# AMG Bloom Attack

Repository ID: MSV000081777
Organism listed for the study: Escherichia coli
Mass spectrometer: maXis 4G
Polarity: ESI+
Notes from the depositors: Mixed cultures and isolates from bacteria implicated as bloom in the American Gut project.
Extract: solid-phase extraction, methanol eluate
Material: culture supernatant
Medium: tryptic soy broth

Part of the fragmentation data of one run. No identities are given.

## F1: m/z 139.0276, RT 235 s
94.0203   17%
97.1028   5%
109.0278   14%
114.0379   8%
121.0157   20%
122.0021   10%
122.0249   17%
139.0272   100%

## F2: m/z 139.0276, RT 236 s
94.0189   6%
109.0297   9%
121.0220   48%
122.0215   7%
130.9938   6%
139.0272   100%

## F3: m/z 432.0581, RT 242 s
84.9911   3%
86.0572   3%
91.0168   4%
107.0397   23%
109.0478   2%
115.0080   2%
119.0008   4%
119.0347   100%
120.0399   11%
129.0005   5%
133.0038   3%
135.0234   46%
136.0285   4%
147.0041   6%
203.0365   2%
208.0202   2%
232.9716   3%
281.0197   15%
299.9862   6%
367.0010   4%
415.0271   7%
416.0436   3%

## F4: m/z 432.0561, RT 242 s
105.0276   4%
107.0416   15%
117.0021   4%
119.0350   100%
119.0897   3%
120.0381   3%
120.0983   4%
129.0009   6%
133.0089   9%
135.0246   44%
136.0279   8%
147.0038   6%
172.0130   3%
185.8931   3%
203.0192   4%
263.0172   4%
281.0187   9%
282.8779   3%
296.0443   3%
297.9645   3%
347.9379   5%
415.0326   11%

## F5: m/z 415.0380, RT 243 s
83.0121   1%
91.0002   1%
91.0164   1%
107.0399   4%
117.0214   1%
119.0355   100%
120.0389   11%
129.0037   2%
133.0077   2%
135.0235   17%
136.0250   2%
147.0032   2%
171.0468   1%
281.0217   1%

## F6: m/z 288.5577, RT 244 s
86.0607   34%
95.0213   11%
106.0406   25%
110.0249   91%
116.0216   100%
117.0244   15%
124.0059   8%
125.0238   10%
161.0435   9%
165.0101   11%
166.9586   11%
175.8587   8%
178.0614   22%
184.0356   8%
189.0170   8%
223.0609   36%
228.0734   8%
251.0468   17%
260.8180   9%
261.0314   9%
261.8904   9%
266.0022   9%

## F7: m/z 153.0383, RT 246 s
97.9465   5%
110.0261   6%
111.9188   9%
111.9993   8%
113.9153   10%
123.0435   15%
124.0330   10%
125.0208   12%
127.9515   11%
127.9800   9%
139.9307   9%
143.0014   10%
153.0392   100%

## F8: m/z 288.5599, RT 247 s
83.0272   9%
86.0470   11%
90.9326   13%
110.0270   49%
116.0220   100%
124.0232   7%
138.0097   7%
138.0485   9%
155.0267   7%
167.0168   11%
174.9072   8%
175.0412   8%
178.0605   28%
182.0155   8%
212.9648   11%
214.0598   9%
223.0723   19%
231.9975   7%
243.0481   7%
248.9713   9%
251.0475   34%
274.9798   13%

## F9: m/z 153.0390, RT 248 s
82.0310   7%
97.0347   7%
123.0392   8%
124.0420   10%
125.0324   6%
128.9998   8%
129.9243   7%
131.9223   7%
133.9558   8%
135.0295   17%
136.0135   8%
139.9868   9%
149.9229   8%
153.0368   100%

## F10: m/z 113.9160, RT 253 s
90.9093   100%
91.0073   5%
103.9893   12%
107.9675   27%
108.9155   26%
113.9155   46%

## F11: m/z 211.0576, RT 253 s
86.0608   14%
97.0275   1%
98.0195   5%
98.0349   2%
107.0072   1%
108.0153   1%
112.9200   2%
114.0422   3%
124.9831   1%
125.0227   2%
137.0471   1%
138.0681   2%
153.0001   2%
154.0091   7%
155.0813   1%
160.9909   1%
173.0210   2%
183.0316   2%
183.0821   3%
183.9910   1%
184.0797   2%
211.0574   100%

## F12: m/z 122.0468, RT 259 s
77.0090   2%
79.0200   5%
104.0164   2%
105.0271   100%
106.0304   8%
106.8711   1%
122.0481   28%

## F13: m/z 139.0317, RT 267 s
94.0264   11%
109.0330   11%
116.9584   10%
121.0290   100%
125.9825   16%
127.9735   13%
139.0300   69%

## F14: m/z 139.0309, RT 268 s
109.0373   5%
114.0381   9%
120.9808   8%
121.0062   13%
121.0301   8%
124.0170   6%
124.9860   11%
134.0060   8%
139.0333   100%

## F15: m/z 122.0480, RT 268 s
79.0217   2%
89.0035   2%
103.0099   1%
104.9998   1%
105.0279   100%
106.0300   8%
111.9410   1%
113.9175   1%
122.0477   27%

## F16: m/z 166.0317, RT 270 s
84.9214   20%
102.9676   5%
120.0355   16%
120.9370   7%
122.0349   9%
124.0148   9%
124.0394   100%
125.0065   8%
125.0235   15%
125.0388   9%
125.9352   12%
136.0468   7%
139.0666   15%
143.9374   11%
149.0134   6%
154.0195   7%
161.9480   14%
166.0315   89%

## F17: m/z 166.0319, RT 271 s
80.0181   9%
84.0124   11%
84.8997   12%
84.9264   69%
97.0328   12%
102.9303   18%
120.0350   49%
123.0248   11%
123.0442   14%
124.0034   23%
124.0381   100%
125.0202   9%
125.9721   14%
135.0443   12%
139.0702   10%
142.0523   12%
143.9385   24%
149.0110   13%
150.0172   9%
151.0255   12%
162.9969   14%
166.0316   81%

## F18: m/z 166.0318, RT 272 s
84.0083   6%
84.9009   9%
84.9247   21%
85.0333   8%
120.0009   6%
120.0339   14%
120.9339   7%
123.0340   7%
123.0518   10%
124.0387   65%
125.0358   15%
129.0449   4%
130.9882   11%
139.0152   9%
139.0378   16%
139.0685   8%
144.0123   10%
147.0329   9%
149.0114   18%
161.9436   5%
166.0320   100%

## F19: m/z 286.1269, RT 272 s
81.0380   18%
85.0679   9%
86.0641   73%
95.0496   16%
110.0276   16%
116.0250   38%
117.0267   10%
132.0504   100%
133.0513   12%
134.8382   8%
155.0861   17%
156.0854   12%
178.0671   9%
200.9825   7%
222.8165   10%
233.8954   7%
248.8640   7%
249.0178   9%
249.9016   8%
251.0508   15%
251.1135   8%
258.0490   8%

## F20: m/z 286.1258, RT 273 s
79.0191   6%
81.0390   5%
83.0280   5%
84.0122   6%
85.0642   5%
86.0628   100%
104.9904   5%
110.0295   18%
116.0280   21%
117.0177   7%
132.0214   7%
132.0508   89%
133.0508   5%
142.0686   5%
155.0810   23%
178.0685   5%
193.9515   7%
201.0415   6%
244.9764   6%
250.8372   5%
251.0525   23%
268.0969   5%

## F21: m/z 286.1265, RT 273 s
81.0377   10%
82.0409   9%
86.0619   72%
95.0503   25%
110.0305   60%
116.0230   31%
131.0203   10%
132.0493   100%
133.0538   19%
155.0820   10%
171.0001   14%
171.0432   12%
188.9297   8%
192.8875   9%
214.0137   19%
217.0688   10%
224.9171   16%
244.0510   10%
244.9954   10%
252.0536   11%
262.0520   9%
278.0436   8%

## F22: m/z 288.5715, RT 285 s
86.0641   31%
87.0484   17%
90.9460   18%
110.0309   100%
112.0368   14%
116.0285   95%
118.0447   10%
123.0119   12%
141.0030   10%
162.9588   13%
178.0668   12%
179.0715   10%
184.0844   10%
190.0350   10%
206.0533   10%
210.9328   12%
223.0738   32%
241.0522   11%
251.0542   42%
252.0676   11%
264.9816   14%
272.8398   12%

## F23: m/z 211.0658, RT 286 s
86.0640   7%
98.0053   3%
98.0234   3%
99.0259   2%
114.0464   2%
125.9436   2%
126.0302   2%
127.0364   2%
135.0267   1%
138.0744   8%
139.0711   1%
148.8861   1%
150.0714   1%
151.9235   2%
154.0197   4%
155.0972   3%
168.0800   1%
183.0791   13%
184.0905   3%
190.8550   2%
194.0395   2%
211.0673   100%

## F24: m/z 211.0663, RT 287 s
86.0638   11%
105.0284   2%
114.0510   3%
127.9980   2%
138.0780   8%
150.0104   2%
150.0353   2%
153.0017   1%
154.0151   4%
155.0997   2%
163.0398   3%
163.9987   2%
166.0569   3%
167.8902   2%
168.0173   2%
169.0187   5%
183.0164   2%
183.0831   7%
184.0787   3%
193.0600   2%
209.0449   1%
211.0671   100%

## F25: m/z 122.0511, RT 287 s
79.0251   4%
80.0317   3%
95.0158   1%
99.9107   1%
103.0163   3%
105.0312   100%
106.0339   8%
106.9145   3%
122.0510   32%

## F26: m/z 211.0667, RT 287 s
86.0640   11%
95.0508   2%
97.0641   2%
98.0217   2%
99.0257   4%
114.0517   4%
117.0481   2%
132.0317   2%
138.0791   4%
141.0507   2%
150.9940   2%
154.0178   9%
155.0956   5%
156.0239   2%
168.0736   2%
169.8973   2%
179.9988   2%
183.0838   7%
184.0806   2%
192.0727   3%
194.0020   2%
211.0668   100%

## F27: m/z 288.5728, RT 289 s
86.0650   71%
90.9427   15%
95.0294   14%
110.0323   79%
111.0335   10%
116.0023   20%
116.0262   100%
124.0387   11%
139.0654   13%
148.9954   13%
178.0661   19%
178.9542   12%
191.0134   12%
206.0573   10%
210.1119   10%
210.7667   10%
211.0588   16%
223.0807   29%
251.0096   11%
251.0566   65%
254.8253   11%
262.0198   14%

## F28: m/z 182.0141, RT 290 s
83.0189   11%
85.0098   17%
85.9324   15%
94.0706   8%
102.9109   8%
115.9194   8%
121.0422   8%
124.0291   7%
125.0229   12%
127.0754   17%
140.9059   23%
153.0797   18%
154.9089   13%
155.9135   6%
156.0104   15%
157.9144   9%
158.9316   10%
159.9033   11%
161.9845   13%
163.0241   11%
178.9281   15%
182.0161   100%

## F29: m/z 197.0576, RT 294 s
86.0702   4%
98.0232   12%
109.0197   4%
110.0297   4%
124.0679   19%
126.0564   4%
141.0872   8%
151.0692   4%
152.0180   6%
153.0133   6%
153.0365   5%
154.0177   13%
155.0158   5%
156.9313   3%
166.0309   4%
169.0749   18%
173.9200   3%
174.9200   4%
183.0022   4%
184.9980   4%
192.9467   5%
197.0585   100%

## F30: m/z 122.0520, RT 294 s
79.0113   2%
79.0259   4%
93.0345   2%
100.9368   2%
103.0127   1%
104.0164   2%
105.0312   100%
106.0349   7%
111.9985   2%
116.9060   2%
122.0528   26%

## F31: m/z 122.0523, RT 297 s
79.0292   4%
86.8797   1%
95.0119   3%
103.0169   2%
105.0065   4%
105.0321   100%
106.0318   4%
106.8544   3%
122.0519   23%

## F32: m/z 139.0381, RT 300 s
80.9160   7%
97.0350   10%
109.0389   8%
114.0470   7%
117.8967   10%
121.0106   14%
121.0307   25%
121.9149   8%
125.9137   7%
139.0358   100%

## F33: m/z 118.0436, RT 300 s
76.0255   4%
76.9047   11%
94.9084   3%
97.9568   3%
98.9979   5%
105.9782   4%
106.9803   3%
112.9820   3%
118.0443   100%

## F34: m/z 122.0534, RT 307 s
103.0190   6%
105.0038   2%
105.0335   100%
106.0335   11%
122.0523   35%

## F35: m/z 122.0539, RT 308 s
79.0277   1%
79.9689   2%
90.9109   2%
103.0124   4%
105.0328   100%
106.0363   12%
106.9813   2%
122.0551   17%

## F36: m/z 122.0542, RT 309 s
79.0255   3%
80.0374   1%
103.0188   2%
104.0241   2%
105.0330   100%
106.0361   4%
107.0504   2%
122.0536   18%

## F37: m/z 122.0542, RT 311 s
77.0126   3%
79.0274   5%
83.0321   1%
96.0235   2%
97.9746   2%
103.0182   3%
105.0339   100%
105.1138   3%
106.0373   4%
106.9221   1%
122.0533   29%

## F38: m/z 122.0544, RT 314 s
79.0255   5%
83.0327   2%
95.0264   2%
104.9821   2%
105.0340   100%
106.0055   3%
106.0371   6%
122.0542   26%

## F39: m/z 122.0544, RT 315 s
78.0167   3%
79.0256   3%
103.0188   5%
105.0344   100%
106.0379   6%
106.9300   2%
122.0538   42%

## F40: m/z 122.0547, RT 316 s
79.0298   2%
98.9825   2%
103.0207   2%
104.9781   2%
105.0332   100%
106.0369   8%
118.9309   1%
122.0523   20%

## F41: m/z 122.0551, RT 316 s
79.0270   6%
97.9739   2%
103.0198   4%
105.0338   100%
106.0397   6%
122.0569   17%

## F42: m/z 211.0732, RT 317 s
80.9208   2%
86.0669   12%
98.0252   5%
114.0496   4%
124.0361   1%
127.0373   2%
138.0738   1%
152.0798   2%
152.9974   1%
154.0196   4%
155.1002   1%
183.0913   3%
184.0846   2%
185.1137   1%
192.0657   1%
205.8739   1%
211.0742   100%

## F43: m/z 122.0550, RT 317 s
79.0222   4%
83.0320   4%
95.0193   4%
103.0061   2%
105.0061   2%
105.0343   100%
106.0366   6%
119.9154   3%
122.0555   37%

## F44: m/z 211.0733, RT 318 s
84.9304   2%
86.0657   13%
96.9931   3%
98.0252   11%
138.0789   5%
139.0844   3%
150.0766   2%
154.0226   5%
155.1092   2%
164.0163   1%
168.0851   3%
183.0818   4%
192.0321   3%
209.0524   2%
211.0734   100%

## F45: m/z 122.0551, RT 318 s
79.0261   4%
83.0335   1%
85.9931   1%
97.9625   1%
103.0160   1%
105.0345   100%
105.0604   2%
106.0371   5%
109.9740   1%
117.9186   1%
122.0553   14%

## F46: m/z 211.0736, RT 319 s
86.0670   21%
87.0738   3%
98.0201   2%
98.0272   2%
99.0240   2%
114.0572   3%
126.0638   2%
137.0282   2%
141.0542   4%
151.0058   2%
153.0195   2%
154.0192   2%
155.1039   2%
166.0646   2%
168.0262   6%
169.0864   3%
183.0884   3%
185.1134   4%
192.0325   3%
201.0428   4%
211.0729   100%

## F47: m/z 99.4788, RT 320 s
87.9762   46%
87.9892   28%
88.9753   26%
94.9094   16%
96.9758   100%

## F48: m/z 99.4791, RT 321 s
76.9065   14%
87.9753   57%
88.0406   7%
88.9953   21%
92.8619   9%
95.9768   31%
96.9784   100%

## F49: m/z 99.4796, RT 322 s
86.9754   37%
87.9794   38%
96.9768   100%
96.9951   67%
97.0150   25%

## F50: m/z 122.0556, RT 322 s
77.0117   2%
79.0295   5%
80.0230   2%
80.9059   2%
103.0169   3%
104.9753   1%
105.0349   100%
106.0415   2%
106.8721   1%
107.0222   4%
122.0557   30%

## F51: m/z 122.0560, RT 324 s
75.9231   1%
79.0292   5%
98.9920   2%
103.0186   4%
105.0349   100%
106.0150   2%
106.0394   3%
122.0565   28%

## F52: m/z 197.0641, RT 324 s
98.0262   6%
118.9044   3%
124.0683   6%
125.9232   5%
136.0055   3%
136.0367   3%
139.9444   3%
140.0250   2%
140.9002   2%
141.0890   4%
144.9693   3%
148.9106   4%
151.0701   3%
154.0245   20%
169.0796   15%
173.0231   5%
173.8892   5%
182.9346   3%
186.7804   1%
193.0062   2%
197.0634   100%

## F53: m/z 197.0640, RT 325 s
124.0385   6%
124.0753   24%
136.0304   6%
141.0995   8%
143.9916   6%
149.9852   11%
154.0221   11%
155.0272   3%
156.0570   6%
169.0423   5%
169.0779   13%
169.0984   11%
190.9266   8%
197.0639   100%

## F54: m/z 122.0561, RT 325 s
79.0286   9%
82.9188   2%
83.0354   2%
95.0271   2%
97.9771   2%
102.0595   3%
103.0197   2%
105.0355   100%
106.0379   8%
106.9869   3%
115.9627   2%
122.0555   19%

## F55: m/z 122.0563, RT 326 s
79.0285   2%
82.0362   2%
105.0352   100%
106.0383   13%
106.8905   1%
112.9310   1%
122.0560   18%

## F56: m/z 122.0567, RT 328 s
79.0273   6%
95.0246   1%
97.9902   2%
102.9783   2%
103.0277   2%
105.0350   100%
106.0392   2%
106.9809   2%
122.0562   27%

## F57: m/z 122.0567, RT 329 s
83.0326   2%
97.9619   2%
103.0215   2%
104.9910   1%
105.0359   100%
106.0382   7%
106.9782   2%
116.9122   1%
119.9705   2%
122.0576   21%

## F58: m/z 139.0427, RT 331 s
95.0022   8%
102.9144   8%
109.0264   5%
121.0372   36%
130.9348   6%
132.9154   6%
139.0411   100%

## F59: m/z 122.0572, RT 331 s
79.0282   5%
95.0184   2%
97.9769   2%
104.9945   2%
105.0112   2%
105.0363   100%
105.1302   2%
106.0163   1%
106.0389   3%
106.9911   2%
118.0072   3%
122.0573   23%

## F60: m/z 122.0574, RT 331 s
79.0291   3%
80.9062   2%
98.9035   1%
103.0147   1%
104.0263   1%
105.0363   100%
106.0391   4%
122.0562   20%

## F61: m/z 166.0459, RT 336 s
84.0557   15%
84.9327   13%
93.9042   4%
97.0455   4%
103.0219   10%
119.0215   5%
120.0415   7%
123.8827   7%
124.0494   65%
125.0342   7%
125.0508   7%
131.0087   4%
133.0306   4%
139.0685   7%
140.0710   7%
140.9019   5%
143.9472   8%
147.0461   6%
148.0578   7%
149.0351   6%
163.0177   9%
166.0443   100%

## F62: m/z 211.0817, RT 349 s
86.0710   23%
97.0342   3%
98.0341   6%
114.0584   3%
123.9849   3%
125.0517   2%
141.0606   4%
153.0821   3%
154.0243   2%
155.0367   2%
155.1091   3%
160.0531   2%
169.8985   3%
182.0228   3%
183.0618   2%
183.0980   9%
189.9416   3%
211.0834   100%

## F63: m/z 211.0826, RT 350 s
80.9244   3%
83.0120   3%
84.0299   3%
86.0703   18%
98.0318   9%
98.0591   3%
98.1267   4%
113.0223   2%
114.0562   7%
135.0418   2%
139.0582   2%
152.9920   2%
154.0256   3%
155.1085   4%
158.9328   2%
165.9524   2%
168.0422   3%
183.0977   14%
184.0975   4%
211.0817   100%
